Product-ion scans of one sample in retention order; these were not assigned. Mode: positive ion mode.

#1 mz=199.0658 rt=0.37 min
strong (>30%): 181.051 153.056 135.046
medium (5-30%): 182.055 163.040 125.026 111.044 107.050 79.053
weak (<5%): 157.052 154.059 153.018 136.048 125.061

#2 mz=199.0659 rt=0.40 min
strong (>30%): 199.063 181.052 153.056 135.045
medium (5-30%): 182.054 107.050
weak (<5%): 163.040 157.051 154.060 153.020 136.049 125.025 81.069 79.054

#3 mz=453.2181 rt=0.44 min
strong (>30%): 453.215
weak (<5%): 451.234 451.200 451.147 177.113 133.088 112.897

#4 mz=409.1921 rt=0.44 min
strong (>30%): 409.188
weak (<5%): 407.207 407.171 407.135 263.157 242.970 229.149 211.138 177.116 163.063 145.051 133.089 89.061

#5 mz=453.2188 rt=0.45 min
strong (>30%): 453.214
weak (<5%): 451.229 451.197 451.149 177.113 133.087 112.898 89.060

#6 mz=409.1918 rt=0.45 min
strong (>30%): 409.188
weak (<5%): 407.207 407.170 407.134 242.970 229.147 211.136 177.114 163.064 145.052 133.088 89.060 85.030

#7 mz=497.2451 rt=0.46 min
strong (>30%): 497.239
medium (5-30%): 495.254 495.226
weak (<5%): 495.145 491.276 177.116 133.088 89.059

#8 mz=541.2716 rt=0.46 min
strong (>30%): 541.265
medium (5-30%): 539.276
weak (<5%): 456.142 455.129 381.078 177.114 133.088 112.896 89.060

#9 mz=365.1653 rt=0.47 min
strong (>30%): 147.046
medium (5-30%): 363.145 221.095 203.084
weak (<5%): 363.179 363.106 349.120 175.090 148.048 141.103 133.087 119.048 89.058

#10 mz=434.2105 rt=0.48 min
strong (>30%): 432.281 416.259 415.254 177.115 163.062 147.067 145.051 133.087 89.060
medium (5-30%): 285.135 221.140 133.051 129.056 85.028

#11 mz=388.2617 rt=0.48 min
strong (>30%): 371.229 177.114 133.087
medium (5-30%): 372.234 327.201 283.176 221.142 89.060
weak (<5%): 373.233 265.166 178.117 175.099 90.063 87.044

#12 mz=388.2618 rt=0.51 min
strong (>30%): 371.227 177.114 133.087 89.060
medium (5-30%): 372.232 283.175 221.138
weak (<5%): 373.235 327.202 239.150 178.116 134.091 103.076 87.044

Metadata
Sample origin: Euphorbia amygdaloides
MS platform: Maxis II q-TOF
Preparation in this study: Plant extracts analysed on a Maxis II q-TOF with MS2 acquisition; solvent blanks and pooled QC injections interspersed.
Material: stem
Title: Various plant parts
Repository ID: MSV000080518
